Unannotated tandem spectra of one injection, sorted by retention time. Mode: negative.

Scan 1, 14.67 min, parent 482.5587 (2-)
strong (>30%): 108.9020 110.8992
medium (5-30%): 112.8964
weak (<5%): 184.8319 258.7641

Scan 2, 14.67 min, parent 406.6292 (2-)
strong (>30%): 108.9020 110.8991

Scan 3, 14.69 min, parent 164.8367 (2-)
strong (>30%): 164.8363
weak (<5%): 181.9799

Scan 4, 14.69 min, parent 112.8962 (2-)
strong (>30%): 112.8964
weak (<5%): 91.6332 131.5837 69.0342 78.6509 124.1753 78.1332 68.9953 93.7335 93.6604

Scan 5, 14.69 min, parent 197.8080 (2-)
strong (>30%): 162.8393 197.8082 160.8423

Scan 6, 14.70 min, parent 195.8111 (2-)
strong (>30%): 160.8423 195.8112

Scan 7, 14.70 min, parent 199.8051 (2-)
strong (>30%): 199.8053 162.8394 164.8363

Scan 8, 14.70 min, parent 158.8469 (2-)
strong (>30%): 158.8469
weak (<5%): 97.0660

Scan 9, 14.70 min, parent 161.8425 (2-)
strong (>30%): 161.8426
medium (5-30%): 162.8392

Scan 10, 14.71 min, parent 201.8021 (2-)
strong (>30%): 164.8363 201.8023 166.8334

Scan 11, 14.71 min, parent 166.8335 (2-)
strong (>30%): 166.8350
weak (<5%): 173.1228

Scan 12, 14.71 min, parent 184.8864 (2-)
strong (>30%): 140.8969 110.8991
medium (5-30%): 108.9020 125.8733 184.8868
weak (<5%): 59.0132

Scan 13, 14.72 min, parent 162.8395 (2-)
strong (>30%): 162.8393

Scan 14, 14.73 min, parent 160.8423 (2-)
strong (>30%): 160.8423
weak (<5%): 91.6337

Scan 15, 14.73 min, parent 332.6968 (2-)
strong (>30%): 108.9020 110.8991

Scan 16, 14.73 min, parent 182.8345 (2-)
strong (>30%): 108.9020
medium (5-30%): 138.9015
weak (<5%): 123.8780

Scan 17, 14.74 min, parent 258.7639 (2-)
strong (>30%): 108.9020 110.8991

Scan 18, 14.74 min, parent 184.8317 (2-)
strong (>30%): 140.8969
medium (5-30%): 110.8991 125.8733 108.9020
weak (<5%): 59.0133 141.0922 91.6331

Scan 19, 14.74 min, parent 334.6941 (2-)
strong (>30%): 110.8992 108.9020
medium (5-30%): 112.8964

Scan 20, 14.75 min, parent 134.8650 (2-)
strong (>30%): 134.8655

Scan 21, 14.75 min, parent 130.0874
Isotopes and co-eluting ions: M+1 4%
strong (>30%): 130.0875
weak (<5%): 88.0403

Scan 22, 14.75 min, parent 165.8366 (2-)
strong (>30%): 165.8372
weak (<5%): 79.9571 106.9809 124.0075 102.0561 80.9649

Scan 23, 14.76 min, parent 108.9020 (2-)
strong (>30%): 108.9020
weak (<5%): 115.7082 100.9409 71.3494 63.2192 55.8676 74.1809 73.3840 65.9999 59.5453

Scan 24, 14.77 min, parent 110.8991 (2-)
strong (>30%): 110.8991
weak (<5%): 91.6323 73.8959 114.7591 127.3236 75.2715 79.8451 97.7504 50.9021 54.1818

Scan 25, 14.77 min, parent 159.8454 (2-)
strong (>30%): 159.8454
medium (5-30%): 160.8423

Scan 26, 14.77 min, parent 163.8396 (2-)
strong (>30%): 163.8398
medium (5-30%): 164.8359

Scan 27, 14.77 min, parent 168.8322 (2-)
strong (>30%): 168.8326
weak (<5%): 126.9037

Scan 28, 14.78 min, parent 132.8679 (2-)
strong (>30%): 132.8680

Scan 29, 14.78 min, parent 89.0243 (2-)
strong (>30%): 89.0243
weak (<5%): 71.0134 87.0086 59.0133

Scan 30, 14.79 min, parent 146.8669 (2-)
strong (>30%): 146.8669
weak (<5%): 85.0293 129.0193

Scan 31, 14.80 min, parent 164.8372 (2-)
strong (>30%): 164.8365

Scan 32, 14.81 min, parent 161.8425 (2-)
strong (>30%): 161.8425
medium (5-30%): 162.8391

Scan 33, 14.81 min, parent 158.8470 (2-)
strong (>30%): 158.8469
weak (<5%): 97.0659

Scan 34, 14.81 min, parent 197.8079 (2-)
strong (>30%): 162.8393 197.8082 160.8423
weak (<5%): 72.9428

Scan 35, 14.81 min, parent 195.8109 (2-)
strong (>30%): 160.8423 195.8112
weak (<5%): 124.0075 70.9457 72.9428 152.0024 158.8465

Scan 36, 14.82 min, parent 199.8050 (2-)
strong (>30%): 199.8052 162.8393 164.8363

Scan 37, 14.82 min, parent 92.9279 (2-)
strong (>30%): 92.9280
weak (<5%): 93.0346 91.6322

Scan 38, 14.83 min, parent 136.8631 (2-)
strong (>30%): 136.8629
weak (<5%): 93.0345

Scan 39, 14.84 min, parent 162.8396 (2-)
strong (>30%): 162.8392

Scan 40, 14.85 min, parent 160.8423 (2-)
strong (>30%): 160.8423

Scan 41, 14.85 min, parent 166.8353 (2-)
strong (>30%): 166.8351

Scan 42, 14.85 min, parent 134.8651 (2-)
strong (>30%): 134.8655

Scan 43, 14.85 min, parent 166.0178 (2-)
strong (>30%): 166.0181
medium (5-30%): 79.9571 106.9809
weak (<5%): 124.0075 80.9649 102.0561

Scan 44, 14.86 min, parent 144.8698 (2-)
strong (>30%): 144.8698
medium (5-30%): 101.0609 83.0500
weak (<5%): 72.9428 129.8708 59.0132 127.0401

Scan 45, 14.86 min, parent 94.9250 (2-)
strong (>30%): 94.9250
weak (<5%): 90.7736 108.9190 87.1964 63.1457

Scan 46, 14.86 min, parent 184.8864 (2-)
strong (>30%): 140.8969
medium (5-30%): 125.8733 184.8867
weak (<5%): 59.0133 141.0923

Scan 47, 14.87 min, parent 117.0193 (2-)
strong (>30%): 73.0292 117.0195
medium (5-30%): 99.0088
weak (<5%): 59.0133

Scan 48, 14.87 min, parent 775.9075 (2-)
strong (>30%): 290.0883
medium (5-30%): 154.0510 142.0509 793.8303 492.7301 653.1773 796.7593 772.5759 803.9309 262.8308

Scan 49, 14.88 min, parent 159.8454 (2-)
strong (>30%): 159.8453 160.8423

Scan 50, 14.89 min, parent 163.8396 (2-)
strong (>30%): 163.8398
medium (5-30%): 164.8360

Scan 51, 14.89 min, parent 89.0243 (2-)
strong (>30%): 89.0243
weak (<5%): 71.0135 87.0087 59.0133

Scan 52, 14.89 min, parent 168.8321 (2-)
strong (>30%): 168.8325
weak (<5%): 126.9036

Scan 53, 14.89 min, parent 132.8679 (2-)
strong (>30%): 132.8680
weak (<5%): 75.0084

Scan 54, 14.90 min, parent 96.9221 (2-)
strong (>30%): 96.9221

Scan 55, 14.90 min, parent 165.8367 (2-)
strong (>30%): 165.8371
weak (<5%): 79.9571 106.9809 102.0561 124.0074

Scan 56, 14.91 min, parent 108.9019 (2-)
strong (>30%): 108.9020 71.4164 65.4189 87.5720 103.2946 76.6576 119.4100 101.8984 75.0490 80.3205

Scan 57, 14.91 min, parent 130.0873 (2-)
strong (>30%): 130.0874
medium (5-30%): 88.0403 86.0327
weak (<5%): 58.0291 86.0610 97.2588 112.0406 85.0294 142.2354 116.8109

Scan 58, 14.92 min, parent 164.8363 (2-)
strong (>30%): 164.8361
weak (<5%): 140.8372 98.5215

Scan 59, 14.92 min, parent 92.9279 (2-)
strong (>30%): 92.9280
weak (<5%): 91.6325

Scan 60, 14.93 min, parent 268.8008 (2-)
strong (>30%): 92.9280 94.9250
medium (5-30%): 152.8839
weak (<5%): 150.8868

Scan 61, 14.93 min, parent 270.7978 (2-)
strong (>30%): 94.9250 92.9280
medium (5-30%): 96.9221 152.8839
weak (<5%): 154.8810

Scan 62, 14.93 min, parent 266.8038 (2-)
strong (>30%): 92.9280
medium (5-30%): 150.8868

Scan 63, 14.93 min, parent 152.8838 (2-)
strong (>30%): 94.9250 92.9280

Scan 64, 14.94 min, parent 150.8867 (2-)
strong (>30%): 92.9280

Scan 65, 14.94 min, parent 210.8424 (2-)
strong (>30%): 94.9251 92.9280
weak (<5%): 152.8840

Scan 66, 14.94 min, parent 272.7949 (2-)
strong (>30%): 94.9251 96.9221
medium (5-30%): 92.9280 154.8809
weak (<5%): 152.8839

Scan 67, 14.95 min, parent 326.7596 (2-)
strong (>30%): 92.9280 94.9251
medium (5-30%): 152.8839 150.8868
weak (<5%): 210.8427

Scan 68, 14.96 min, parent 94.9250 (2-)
strong (>30%): 94.9251

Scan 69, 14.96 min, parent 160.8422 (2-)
strong (>30%): 160.8423

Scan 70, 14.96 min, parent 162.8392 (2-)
strong (>30%): 162.8393
weak (<5%): 94.9250

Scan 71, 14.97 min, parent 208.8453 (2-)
strong (>30%): 92.9280

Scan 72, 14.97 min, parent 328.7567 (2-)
strong (>30%): 94.9250 92.9280
medium (5-30%): 152.8839 96.9221 154.8809 150.8868
weak (<5%): 210.8425 212.8396

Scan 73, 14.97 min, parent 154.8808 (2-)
strong (>30%): 94.9251 96.9221

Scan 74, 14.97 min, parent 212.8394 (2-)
strong (>30%): 94.9251
medium (5-30%): 92.9280 96.9221

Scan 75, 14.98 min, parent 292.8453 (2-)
strong (>30%): 92.9280 94.9250
medium (5-30%): 152.8838
weak (<5%): 150.8867

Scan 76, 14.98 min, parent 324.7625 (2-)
strong (>30%): 92.9280
medium (5-30%): 150.8868
weak (<5%): 208.8454

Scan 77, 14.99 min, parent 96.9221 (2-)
strong (>30%): 96.9221

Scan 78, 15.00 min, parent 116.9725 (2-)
strong (>30%): 59.0133 73.0292
medium (5-30%): 116.9726 91.6343
weak (<5%): 91.6312 99.0087 74.9617 59.5996 81.8530 89.6561

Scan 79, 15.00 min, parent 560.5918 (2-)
strong (>30%): 92.9280 94.9250 268.8010 210.8425 152.8839 150.8868
medium (5-30%): 208.8455 266.8039 270.7981 212.8396

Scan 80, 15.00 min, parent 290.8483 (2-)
strong (>30%): 92.9279
medium (5-30%): 150.8867

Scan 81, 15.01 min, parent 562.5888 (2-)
strong (>30%): 94.9250 92.9280 268.8010 270.7980 152.8838 210.8425
medium (5-30%): 212.8396 150.8867 154.8809 96.9221

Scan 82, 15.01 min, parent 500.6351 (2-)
strong (>30%): 92.9280 150.8868
medium (5-30%): 94.9251 152.8839 208.8455 210.8425 268.8010 266.8040

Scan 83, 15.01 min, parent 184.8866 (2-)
strong (>30%): 140.8969
medium (5-30%): 125.8733 184.8867
weak (<5%): 59.0133

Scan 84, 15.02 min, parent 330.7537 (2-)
strong (>30%): 94.9251 92.9280 96.9221
medium (5-30%): 154.8810 152.8839
weak (<5%): 212.8396

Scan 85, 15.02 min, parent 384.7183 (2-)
strong (>30%): 92.9280 94.9250
medium (5-30%): 150.8868 152.8839
weak (<5%): 210.8425 208.8455

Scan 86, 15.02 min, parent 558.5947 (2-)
strong (>30%): 92.9280 268.8010 150.8868 266.8040 208.8455
medium (5-30%): 94.9251 210.8426 152.8839

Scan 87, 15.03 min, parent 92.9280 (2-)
strong (>30%): 92.9280

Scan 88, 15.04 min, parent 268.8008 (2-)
strong (>30%): 92.9280 94.9251
medium (5-30%): 152.8839 150.8868

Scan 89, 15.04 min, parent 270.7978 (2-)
strong (>30%): 94.9251 92.9280
medium (5-30%): 96.9221 152.8839
weak (<5%): 154.8810

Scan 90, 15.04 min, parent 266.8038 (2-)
strong (>30%): 92.9280
medium (5-30%): 150.8868

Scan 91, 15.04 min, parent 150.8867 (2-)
strong (>30%): 92.9280

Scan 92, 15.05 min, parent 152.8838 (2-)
strong (>30%): 94.9251 92.9280

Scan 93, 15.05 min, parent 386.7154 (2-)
strong (>30%): 94.9251 92.9280 152.8839
medium (5-30%): 150.8868 96.9222 210.8425 154.8810
weak (<5%): 212.8397

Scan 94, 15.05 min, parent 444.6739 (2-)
strong (>30%): 92.9280 94.9251 152.8839
medium (5-30%): 150.8868 210.8425 268.8010 208.8454 154.8810 96.9221 212.8396

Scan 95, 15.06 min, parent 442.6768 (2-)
strong (>30%): 92.9280 94.9251
medium (5-30%): 150.8868 152.8839 210.8426 208.8454 268.8011
weak (<5%): 266.8040

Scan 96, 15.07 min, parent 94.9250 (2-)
strong (>30%): 94.9251

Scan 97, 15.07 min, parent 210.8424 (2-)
strong (>30%): 94.9251 92.9280
weak (<5%): 152.8837

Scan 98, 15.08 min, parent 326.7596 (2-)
strong (>30%): 92.9280 94.9250
medium (5-30%): 152.8839 150.8868
weak (<5%): 210.8425

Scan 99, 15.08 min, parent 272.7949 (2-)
strong (>30%): 94.9251 96.9221
medium (5-30%): 92.9280 154.8810
weak (<5%): 152.8839

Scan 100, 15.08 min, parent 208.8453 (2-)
strong (>30%): 92.9280
weak (<5%): 164.9412 59.0133

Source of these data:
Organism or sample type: Mus musculus
MS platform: Thermo Exactive Plus Orbitrap
Study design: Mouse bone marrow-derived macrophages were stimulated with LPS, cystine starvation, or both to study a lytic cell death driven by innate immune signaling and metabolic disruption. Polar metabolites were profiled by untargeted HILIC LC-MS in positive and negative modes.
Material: bone marrow-derived macrophages
Genotype: wild type
Method: HILIC, negative mode
Treatment: LPS
Time: 9 h
Dataset: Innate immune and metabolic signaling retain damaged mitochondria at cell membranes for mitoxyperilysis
